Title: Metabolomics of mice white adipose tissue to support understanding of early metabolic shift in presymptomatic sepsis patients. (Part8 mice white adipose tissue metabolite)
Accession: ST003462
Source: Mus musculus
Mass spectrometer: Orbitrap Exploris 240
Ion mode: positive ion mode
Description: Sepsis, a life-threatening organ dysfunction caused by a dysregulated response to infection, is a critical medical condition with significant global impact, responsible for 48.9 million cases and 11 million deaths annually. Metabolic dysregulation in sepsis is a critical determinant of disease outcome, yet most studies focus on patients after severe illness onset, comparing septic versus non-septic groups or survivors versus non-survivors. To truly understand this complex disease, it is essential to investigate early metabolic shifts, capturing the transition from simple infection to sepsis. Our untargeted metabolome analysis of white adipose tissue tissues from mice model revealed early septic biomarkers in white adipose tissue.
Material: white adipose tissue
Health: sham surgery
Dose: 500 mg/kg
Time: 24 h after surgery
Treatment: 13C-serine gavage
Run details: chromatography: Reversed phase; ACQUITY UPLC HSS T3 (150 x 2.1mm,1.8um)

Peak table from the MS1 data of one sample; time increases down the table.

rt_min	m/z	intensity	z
8.54	327.253	1.4e5	-
8.54	273.206	1.3e5	-
8.54	313.237	1.2e5	-
8.54	298.207	9.7e4	-
8.55	253.215	2.3e5	-
8.55	594.396	1.8e5	-
8.55	199.133	6.3e4	-
8.56	281.173	9.6e4	-
8.56	127.075	7.6e4	-
8.56	537.535	7.1e4	-
8.56	294.920	6.9e4	-
8.56	354.271	6.0e4	-
8.57	661.312	6.5e4	-
8.59	559.342	1.2e5	2
8.59	153.127	7.4e4	-
8.60	241.216	1.7e5	-
8.60	537.330	1.1e5	-
8.60	263.200	8.9e4	-
8.60	288.253	8.4e4	-
8.60	203.081	7.9e4	-
8.60	144.983	6.1e4	-
8.60	233.175	5.9e4	-
8.61	278.888	1.5e5	-
8.61	296.899	8.1e4	-
8.61	258.214	6.9e4	-
8.61	143.070	6.8e4	-
8.61	468.389	6.5e4	-
8.61	133.960	6.5e4	-
8.62	149.961	7.3e4	-
8.63	279.195	1.4e5	-
8.63	350.947	7.9e4	-
8.63	136.990	7.9e4	-
8.63	783.574	6.7e4	-
8.64	207.174	1.4e5	-
8.64	287.149	8.2e4	-
8.64	84.044	7.9e4	-
8.64	446.801	6.5e4	-
8.65	247.167	1.7e5	-
8.65	332.331	1.4e5	-
8.65	102.128	1.3e5	-
